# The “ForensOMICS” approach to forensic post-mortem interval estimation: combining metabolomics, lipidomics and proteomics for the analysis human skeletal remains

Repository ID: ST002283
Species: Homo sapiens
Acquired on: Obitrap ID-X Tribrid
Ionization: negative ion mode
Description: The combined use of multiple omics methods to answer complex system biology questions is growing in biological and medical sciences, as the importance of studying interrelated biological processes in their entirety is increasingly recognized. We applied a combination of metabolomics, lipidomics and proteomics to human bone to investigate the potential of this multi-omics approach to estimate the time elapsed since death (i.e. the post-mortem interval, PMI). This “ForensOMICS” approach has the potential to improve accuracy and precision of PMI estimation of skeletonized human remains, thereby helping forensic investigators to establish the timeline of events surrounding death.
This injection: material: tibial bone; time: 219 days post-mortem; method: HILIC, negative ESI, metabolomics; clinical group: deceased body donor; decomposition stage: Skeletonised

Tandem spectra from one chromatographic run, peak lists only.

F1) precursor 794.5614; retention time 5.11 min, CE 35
DOMINANT	731.5671 794.5605
INTERMEDIATE	152.8686 153.8496 219.2495 234.9128 258.8119 275.9326 302.1435 408.8313 506.4299 680.8248 705.8427 771.3287

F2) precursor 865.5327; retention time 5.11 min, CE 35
DOMINANT	100.9329 115.9199 158.9745
MINOR	99.9253 126.9168 135.9580 266.0725 275.9858 316.2023 516.0629

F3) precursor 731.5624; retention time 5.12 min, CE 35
DOMINANT	463.2902 553.3412 595.3884 685.4382 731.5709
INTERMEDIATE	100.9334 115.9207 141.8782 158.9757 183.9429 462.2874 516.6866

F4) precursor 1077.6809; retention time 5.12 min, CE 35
DOMINANT	1031.6757
INTERMEDIATE	418.2071 987.6488
MINOR	110.8816 131.8926 134.9114 158.0495 224.1741 260.0122 742.8576 982.3993

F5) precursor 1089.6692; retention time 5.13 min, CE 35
DOMINANT	1043.6628
INTERMEDIATE	108.1133 108.1394 117.8725 125.0043 141.8541 166.8450 175.8316

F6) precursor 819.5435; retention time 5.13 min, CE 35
DOMINANT	112.9848
INTERMEDIATE	132.8262 160.8044 198.9295 204.8265 206.0601 221.9321 325.7437 335.8063 545.6514 582.1594 731.5696 817.7205

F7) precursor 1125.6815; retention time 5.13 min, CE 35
DOMINANT	1080.6791
INTERMEDIATE	740.3486 1036.6510
MINOR	290.9383 303.9400 510.5887 550.2664 551.2688 599.6031 670.6539 716.7584 960.0767 1020.1127 1078.6472

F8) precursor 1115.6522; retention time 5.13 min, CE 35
DOMINANT	1079.6741
INTERMEDIATE	550.2655 1035.6493
MINOR	113.0351 142.1651 211.1453 224.0136 326.8611 367.1081 414.8743 466.2091 596.4990 739.3465 1061.6504

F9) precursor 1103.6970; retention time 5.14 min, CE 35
DOMINANT	1013.6678 1057.6909
INTERMEDIATE	418.2058
MINOR	215.0819 284.9976 366.2337 377.1531 531.0352 532.9713 568.0891 705.0833 774.6037 842.0154 1049.1530

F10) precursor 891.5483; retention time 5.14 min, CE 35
DOMINANT	100.9329 115.9199 158.9746
MINOR	99.9251 116.9275 235.0537 250.2006 257.1255 310.7114 394.2351 463.1217 548.6770 660.9998 718.2930

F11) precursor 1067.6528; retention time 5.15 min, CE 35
DOMINANT	1031.6749
INTERMEDIATE	987.6501
MINOR	154.1695 295.2510 407.6606 453.4977 677.3256 749.9019 813.9389 877.8412

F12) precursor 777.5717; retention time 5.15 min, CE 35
DOMINANT	731.5657
INTERMEDIATE	488.4194 506.4300 536.4404
MINOR	116.0707 130.0862 168.1129 185.1645 186.1233 229.1540 298.2478 336.3248 405.3460 411.2588

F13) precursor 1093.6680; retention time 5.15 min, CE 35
DOMINANT	1057.6904
INTERMEDIATE	418.2077 1013.6653
MINOR	207.8179 214.1184 278.3269 550.2638 569.3724 691.3433 712.8501 801.3917 983.6493 995.6591 1093.6637

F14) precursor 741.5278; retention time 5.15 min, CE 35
DOMINANT	698.5189
INTERMEDIATE	463.4054 518.4553 536.4613 706.5543
MINOR	91.8782 108.0760 120.1248 125.0189 168.1125 197.1895 480.4159 481.4171 686.1568

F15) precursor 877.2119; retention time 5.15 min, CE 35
DOMINANT	223.0271
INTERMEDIATE	91.0215 128.8554 132.1005 149.0086 150.9935 162.8233 165.0399 224.0269 225.0243 239.0580 244.9012 367.4062 384.2345

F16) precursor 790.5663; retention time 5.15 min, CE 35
DOMINANT	705.5506
INTERMEDIATE	155.0620 171.1942 186.0849 186.1240 197.1407 235.0480 254.9398 462.4038 480.4152 510.4246 527.1154 744.3995 744.5703

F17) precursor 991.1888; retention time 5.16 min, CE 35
DOMINANT	100.9330 115.9200 152.0064 158.9747 370.3282 458.5054 672.4680 743.7689
INTERMEDIATE	104.1186 119.8921 120.9394

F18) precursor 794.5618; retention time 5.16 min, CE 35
DOMINANT	731.5656 794.5619
INTERMEDIATE	120.1570 143.0194 343.9210 361.0226 411.3855 616.7202
MINOR	92.9785 94.9488 97.9482 98.8571 98.9877

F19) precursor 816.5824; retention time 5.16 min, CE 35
DOMINANT	731.5657
INTERMEDIATE	488.4198 506.4302 536.4423
MINOR	105.1097 127.9045 130.0867 166.0161 168.1131 411.2576 448.4721 548.0078

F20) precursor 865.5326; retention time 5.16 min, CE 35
DOMINANT	100.9329 158.9744
INTERMEDIATE	115.9199
MINOR	115.8927 135.9433 143.9158 187.0299 283.2451 288.0918 342.9302 427.4051 457.2003 475.9791 862.4297

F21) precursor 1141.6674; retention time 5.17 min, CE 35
DOMINANT	1106.6937
INTERMEDIATE	430.8081 551.2685 968.1870 1017.6197 1052.7360 1062.6678 1079.6719 1096.7551
MINOR	208.1138 248.7261 264.7129 361.6644 533.2438

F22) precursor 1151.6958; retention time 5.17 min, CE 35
DOMINANT	1106.6942
INTERMEDIATE	227.9325 457.6941 626.7520 755.4070 968.2999 1062.6670
MINOR	115.9530 215.1915 263.2061 551.2667

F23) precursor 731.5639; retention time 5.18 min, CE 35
DOMINANT	463.2872 488.4222 553.3395 595.3857 685.4386 731.5726
INTERMEDIATE	100.9337 136.1247 164.9844 316.3332 318.1349 457.0648 462.2861 578.6626

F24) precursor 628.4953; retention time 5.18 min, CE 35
DOMINANT	628.4952
MINOR	144.0826 184.9863 359.2256 478.0896

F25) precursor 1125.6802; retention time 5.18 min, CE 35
DOMINANT	1080.6787
INTERMEDIATE	1036.6520
MINOR	116.9808 129.9597 229.1089 279.8797 464.7912 466.2065 549.2479 550.2588 665.5232 740.3431 900.3330 959.2398

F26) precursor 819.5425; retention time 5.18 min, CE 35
DOMINANT	112.9848
INTERMEDIATE	90.9257 115.0477 134.8767 227.7881 242.1616 354.3055 395.4250 488.7005 606.8256 670.0889
MINOR	91.9303 92.0134

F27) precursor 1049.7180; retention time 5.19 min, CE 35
DOMINANT	915.6609 959.6865
INTERMEDIATE	468.2584 495.2430 1003.7119
MINOR	299.2585 451.2296 495.1500 521.4023 591.0092 646.6721 670.0785 870.1249 897.6516

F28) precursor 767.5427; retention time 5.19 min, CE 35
DOMINANT	731.5656 767.5419
INTERMEDIATE	488.4191 506.4297 536.4402
MINOR	116.0706 130.0861 168.1127 186.1232 229.1539 298.2476 336.3247 405.3453 411.2585

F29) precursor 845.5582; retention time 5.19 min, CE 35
DOMINANT	112.9848
INTERMEDIATE	731.5646
MINOR	118.0851 181.1427 257.7240 350.0720 398.7780 499.6754 511.2530 769.5261

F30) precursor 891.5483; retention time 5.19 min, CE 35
DOMINANT	100.9330 115.9200 158.9746
MINOR	99.9250 116.9278 148.8882 302.2683 316.2387 362.9727 761.9684

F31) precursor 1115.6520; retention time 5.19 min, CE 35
DOMINANT	1079.6757
INTERMEDIATE	1035.6486
MINOR	115.0995 119.9671 213.9871 386.0323 424.1949 440.8821 466.2075 473.3230 536.2501 550.2654 1017.6335 1115.6534

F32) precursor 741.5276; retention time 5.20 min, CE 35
DOMINANT	480.4145 705.5504 741.5264
INTERMEDIATE	462.4039
MINOR	130.0862 168.1131 185.1653 186.1233 191.9634 298.2467 364.9770 411.2584 510.4250 530.4623

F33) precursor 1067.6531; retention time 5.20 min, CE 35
DOMINANT	178.0532 205.1719 225.2487 348.1372 621.1117 932.9774 1031.6812
INTERMEDIATE	105.1126 108.1285

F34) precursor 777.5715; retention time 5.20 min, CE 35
DOMINANT	731.5655
INTERMEDIATE	488.4193 506.4299 536.4401
MINOR	116.0707 130.0862 168.1129 186.1233 298.2480 336.3247 405.3461 411.2586

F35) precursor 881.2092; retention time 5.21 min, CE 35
DOMINANT	223.0269
INTERMEDIATE	91.0214 114.9455 146.1292 149.0087 165.0398 167.0366 224.0264 225.0235 239.0583 288.2155 405.3957
MINOR	92.8660 104.0062

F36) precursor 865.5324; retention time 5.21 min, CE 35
DOMINANT	100.9329 158.9745
INTERMEDIATE	115.9199
MINOR	95.0158 96.8757 99.9254 155.8276 301.6876 330.7188 504.2745 643.5491 719.3729 844.9428

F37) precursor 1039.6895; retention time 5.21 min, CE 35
DOMINANT	495.2432 915.6615 959.6858 1003.7133
INTERMEDIATE	324.2435 379.7540 451.2277 453.7783 468.2554 1039.6892
MINOR	601.2295 648.9654 681.9590 949.6833

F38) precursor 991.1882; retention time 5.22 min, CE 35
DOMINANT	100.9330 115.9199 158.9748
INTERMEDIATE	164.9217 232.2514 304.7473 402.2783 503.4774 514.8393 522.1013 567.4877 611.8477 773.2728 899.5854

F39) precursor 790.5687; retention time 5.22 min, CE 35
DOMINANT	705.5497
INTERMEDIATE	108.9873 113.0154 120.0741 140.1837 237.9124 267.9014 271.8383 462.4011 480.4139 491.4451 510.4243 514.4689 744.5686

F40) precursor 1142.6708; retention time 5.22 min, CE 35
DOMINANT	1079.6765 1106.6926
INTERMEDIATE	113.8524 208.1931 224.1700 333.1655 381.1713 526.6028 547.0339 565.4315 805.7493 1000.2914 1035.6442 1062.6669

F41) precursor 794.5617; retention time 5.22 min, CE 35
DOMINANT	731.5664 794.5635
INTERMEDIATE	106.9647 280.3447 282.9328 290.9955 372.4462 388.9026 451.9361 644.9012 727.9129 758.5908
MINOR	99.1342

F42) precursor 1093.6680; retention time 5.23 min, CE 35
DOMINANT	1057.6901
INTERMEDIATE	1013.6656
MINOR	295.9504 331.0434 387.8242 550.2635 560.9474 618.8735 691.3396 835.7483

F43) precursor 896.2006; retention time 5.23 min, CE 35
DOMINANT	104.0164 122.0092 134.0859 151.0561 168.9079 228.9659 279.1911 483.9232 670.7570
INTERMEDIATE	95.8644

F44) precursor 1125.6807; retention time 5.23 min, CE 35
DOMINANT	1080.6794
INTERMEDIATE	1036.6534
MINOR	127.8805 136.8493 136.8752 140.1380 192.8914 282.0924 436.4077 724.7892 732.6727

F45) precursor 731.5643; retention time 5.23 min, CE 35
DOMINANT	158.9755 463.2872 552.3367 553.3397 595.3873 685.4407 731.5715
INTERMEDIATE	100.9335 231.8678 344.0183 462.2864 477.6693 542.3845 628.6891

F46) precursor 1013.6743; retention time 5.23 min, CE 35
DOMINANT	495.2423 889.6434 933.6743 977.6964
INTERMEDIATE	138.1389 156.0456 213.1082 233.0012 256.7867 262.2616 302.7534 341.0686 342.9991 523.0580

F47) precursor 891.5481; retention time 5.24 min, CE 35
DOMINANT	100.9329 115.9199 158.9745
MINOR	95.1018 99.9250 111.9309 111.9925 117.9460 197.8224 216.0524 249.2743 418.9420

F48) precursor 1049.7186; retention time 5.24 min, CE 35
DOMINANT	915.6603 959.6862
INTERMEDIATE	451.2284 495.2426 897.6518 1003.7114
MINOR	151.0868 212.1027 368.1920 468.2553 510.4411 539.9916 918.1640 941.6755

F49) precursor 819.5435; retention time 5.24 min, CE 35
DOMINANT	112.9850 147.0732 173.8718 176.2231 249.0846 265.8550 349.3411 393.6928 428.7133 541.2106
INTERMEDIATE	119.9177 120.9537 130.1271

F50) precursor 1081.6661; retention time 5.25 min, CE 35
DOMINANT	1045.6903
INTERMEDIATE	550.2653 1001.6633
MINOR	255.9993 260.0880 288.0790 293.0024 345.0975 418.2076 628.6663 691.3398 878.4457 1043.6798 1081.6632

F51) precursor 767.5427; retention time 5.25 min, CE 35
DOMINANT	731.5661 767.5427
INTERMEDIATE	488.4203 506.4305
MINOR	116.0710 130.0866 168.1133 186.1238 298.2483 336.3259 405.3471 411.2595 518.4352 536.4413

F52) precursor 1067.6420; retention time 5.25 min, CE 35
DOMINANT	1031.6680
INTERMEDIATE	116.0517 126.0816 153.9482 172.1485 290.9546 517.6540 519.6974 554.2804 842.2605 928.7471 939.1970

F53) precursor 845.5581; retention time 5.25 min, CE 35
DOMINANT	112.9848
INTERMEDIATE	165.8470 276.7364 360.4037 491.8007 731.5659
MINOR	92.0964 122.0174 136.0334 185.8930 265.8924 276.7135 320.8577

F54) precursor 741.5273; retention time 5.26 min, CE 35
DOMINANT	705.5507 741.5258
INTERMEDIATE	462.4042 480.4138 510.4259
MINOR	162.0846 252.1902 259.0645 283.1454 410.9955 412.2694 525.2523 642.4713

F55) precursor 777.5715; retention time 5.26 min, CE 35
DOMINANT	732.5691
INTERMEDIATE	489.4232 507.4332 537.4440
MINOR	130.0863 168.1131 186.1238 406.3488 411.2591 412.2628 488.4197 506.4299 536.4409 731.5657

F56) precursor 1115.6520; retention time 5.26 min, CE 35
DOMINANT	1079.6752
INTERMEDIATE	1035.6494
MINOR	116.0993 119.9627 154.0909 394.2172 491.3172 520.9943 536.2473 651.2984 733.5418 752.1085 966.5754

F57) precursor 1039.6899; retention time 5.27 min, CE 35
DOMINANT	495.2429 915.6610 959.6866 1003.7126
INTERMEDIATE	249.7600 361.8395 451.2291 512.7014 806.3497 897.6510 1039.6870
MINOR	248.9952 405.8412 412.9431

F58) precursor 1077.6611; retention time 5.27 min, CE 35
DOMINANT	1031.6562
MINOR	122.0972 236.1021 451.7970 462.7516 554.2355 697.3368 699.4827

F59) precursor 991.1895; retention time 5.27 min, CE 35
DOMINANT	122.0373 254.0714 283.9627 362.0411 617.7183 966.1850

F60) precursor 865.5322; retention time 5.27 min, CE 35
DOMINANT	100.9329 158.9740
INTERMEDIATE	117.0023 135.9732 185.1389 193.8153 282.7975 374.0058

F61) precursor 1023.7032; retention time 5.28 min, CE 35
DOMINANT	889.6459 933.6722
INTERMEDIATE	495.2430 977.6987
MINOR	368.1913 399.2351 401.4473 451.2277 468.2537 484.4244 496.2490 501.6090 709.0718 871.6356

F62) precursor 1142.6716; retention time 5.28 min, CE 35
DOMINANT	1052.7327 1106.6924
INTERMEDIATE	116.9688 133.9045 188.0050 284.7686 310.2795 361.1649 770.0666 827.6835 954.3143 1079.6652 1096.7583
MINOR	114.9482

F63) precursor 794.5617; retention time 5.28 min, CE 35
DOMINANT	758.5846 794.5602
INTERMEDIATE	174.9000 473.1813 477.9983 533.4510 554.5051 608.7726 731.5656
MINOR	101.0787 125.0560

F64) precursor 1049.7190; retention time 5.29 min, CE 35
DOMINANT	495.2430 915.6610 959.6878 1003.7109
INTERMEDIATE	368.1923 451.2284 496.2509 897.6489
MINOR	281.2326 399.2330 480.2539 510.4396 620.8333 690.5482

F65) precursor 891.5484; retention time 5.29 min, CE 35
DOMINANT	100.9329 115.9199 158.9745
MINOR	108.1130 137.8431 192.0249 222.2107 224.9840 261.0514 515.2977 608.6529 796.6265

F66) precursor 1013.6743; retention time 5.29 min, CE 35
DOMINANT	495.2430 889.6459 933.6721 977.6959
INTERMEDIATE	181.1550 368.1919 460.2127 506.9642 871.6353 1013.6671
MINOR	209.0427

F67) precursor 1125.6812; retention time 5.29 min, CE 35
DOMINANT	1080.6819
INTERMEDIATE	109.8619 118.0218 170.1685 237.0228 402.7081 475.3436 810.9438 955.3779 981.5265 1036.6517

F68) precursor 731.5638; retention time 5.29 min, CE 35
DOMINANT	463.2901 685.4382
INTERMEDIATE	86.9721 100.9335 137.9354 158.9756 188.0295 462.2888 480.8224 494.4645 552.3386 553.3416 560.4583 595.3867

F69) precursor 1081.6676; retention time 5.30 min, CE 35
DOMINANT	1045.6906
INTERMEDIATE	418.2072 550.2652 1001.6652
MINOR	215.0812 432.2234 491.2312 691.3439 735.3723 967.4863 971.6531 983.6537 1027.6832 1081.6670

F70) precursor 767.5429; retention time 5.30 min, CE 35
DOMINANT	731.5655 767.5419
INTERMEDIATE	488.4195 506.4302 536.4413
MINOR	116.0706 130.0863 168.1129 186.1235 229.1536 298.2482 336.3253 405.3466 411.2578

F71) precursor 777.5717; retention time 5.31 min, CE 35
DOMINANT	732.5688
INTERMEDIATE	489.4226 507.4325
MINOR	130.0865 168.1130 186.1235 411.2593 412.2614 488.4195 506.4301 536.4413 537.4434 618.5259 732.4924

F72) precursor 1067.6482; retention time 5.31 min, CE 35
DOMINANT	1031.6654
INTERMEDIATE	677.3311 855.5403 987.6487
MINOR	161.9220 164.8249 165.0568 166.8754 176.8475 222.0166 307.9067 338.1997 365.4191 831.8591

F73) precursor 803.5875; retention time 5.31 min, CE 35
DOMINANT	757.5814
INTERMEDIATE	514.4352 532.4458 562.4567
MINOR	168.1126 186.1233 229.1542 342.1811 362.3393 411.2586 431.3616 636.7050 683.5795 757.5009

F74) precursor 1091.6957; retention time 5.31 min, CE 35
DOMINANT	1045.6876
INTERMEDIATE	1001.6641
MINOR	215.0807 432.2228 449.4554 550.2634 682.8461 691.3448 699.0244 782.2308 887.5950 955.6568 971.6586 983.6577

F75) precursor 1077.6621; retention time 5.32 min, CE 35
DOMINANT	1031.6548
MINOR	301.7271 318.1893 348.1852 365.1601 425.1790 557.7789 632.7402 659.4758 697.3355 699.4824 729.3340 976.2494 1031.7803

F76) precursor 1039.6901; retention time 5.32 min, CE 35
DOMINANT	915.6600 959.6854 1003.7127
INTERMEDIATE	153.8548 181.0395 184.2087 197.9345 223.8483 495.2432 560.6425 674.7878 725.6931 793.2427 1027.8455

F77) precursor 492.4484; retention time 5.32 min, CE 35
DOMINANT	492.4485
INTERMEDIATE	71.0133 100.9330 115.9201 225.1848 226.1882 446.3557
MINOR	158.9742

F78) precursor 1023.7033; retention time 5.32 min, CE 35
DOMINANT	495.2424 889.6465 933.6711
INTERMEDIATE	368.1926 451.2287 977.6966
MINOR	278.1498 314.1524 327.1960 526.0522 641.9914 871.6354 958.8950 1015.6980

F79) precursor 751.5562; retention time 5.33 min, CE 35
DOMINANT	480.4147 526.3667 705.5485
INTERMEDIATE	106.0538 112.9846 142.0496 144.9266 152.1904 183.1214 210.9764 225.9144 278.0032 292.7487 624.6728

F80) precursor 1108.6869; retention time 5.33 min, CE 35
DOMINANT	1045.6901
INTERMEDIATE	194.8350 268.1372 377.3716 462.4252 550.2653 705.3635 814.0753 1001.6658 1028.6899 1072.7092 1081.5073
MINOR	171.1883 181.8514

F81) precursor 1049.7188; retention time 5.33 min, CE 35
DOMINANT	915.6602 959.6868
INTERMEDIATE	186.8997 358.0997 358.4037 452.4059 482.0500 495.2430 545.3650 833.9700 1003.7136
MINOR	110.1120 179.8915

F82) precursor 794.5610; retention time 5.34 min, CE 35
DOMINANT	758.5856 794.5566
INTERMEDIATE	103.8825 212.9014 280.8239 307.0828 329.0498 515.4390 533.4465
MINOR	109.0159 133.0853

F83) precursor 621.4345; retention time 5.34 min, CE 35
DOMINANT	97.8813 111.1386 112.9674 238.9662 367.8916

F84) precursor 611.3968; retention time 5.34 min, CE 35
DOMINANT	395.3872 611.3959
MINOR	79.9567 97.0117 101.8993 262.8627 395.3578 536.8370 541.9565 542.2204

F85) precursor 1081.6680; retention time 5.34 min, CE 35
DOMINANT	1045.6907
INTERMEDIATE	432.2228 1001.6636
MINOR	228.1339 418.2066 536.2473 550.2634 627.9860 691.3435 705.3547 983.6502 1027.6849 1045.8165 1081.6658

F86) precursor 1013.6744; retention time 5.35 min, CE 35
DOMINANT	495.2442 889.6459 933.6727 977.6956
INTERMEDIATE	146.0102 147.8703 192.0649 195.8140 211.8289 232.8813 324.3917 451.2306 455.5014 471.9501

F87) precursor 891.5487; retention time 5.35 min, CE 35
DOMINANT	100.9329 158.9745
INTERMEDIATE	115.9199 165.1745 287.3405 331.0706 455.9481 457.5273 566.6064
MINOR	98.0789 101.8860 102.0219 124.9271

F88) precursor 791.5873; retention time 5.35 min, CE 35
DOMINANT	745.5815
INTERMEDIATE	488.4194 506.4299 536.4406
MINOR	130.0862 168.1128 186.1232 199.1795 243.1697 312.2631 336.3243 405.3460 425.2741

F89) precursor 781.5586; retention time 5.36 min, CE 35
DOMINANT	745.5811 781.5576
INTERMEDIATE	488.4194 506.4298 536.4409
MINOR	130.0863 168.1130 186.1233 199.1798 336.3246 405.3457 425.2740 667.6891 671.5816

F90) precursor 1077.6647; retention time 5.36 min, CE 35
DOMINANT	1031.6573
MINOR	106.9569 177.0229 196.7747 221.1930 259.2652 264.0401 426.0564 552.2973 861.8755

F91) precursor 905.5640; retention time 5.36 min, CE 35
DOMINANT	100.9329 158.9746
INTERMEDIATE	115.9200
MINOR	99.9251 116.9277 126.0381 128.8617 136.1453 172.1278 184.0073 486.8781 510.8537
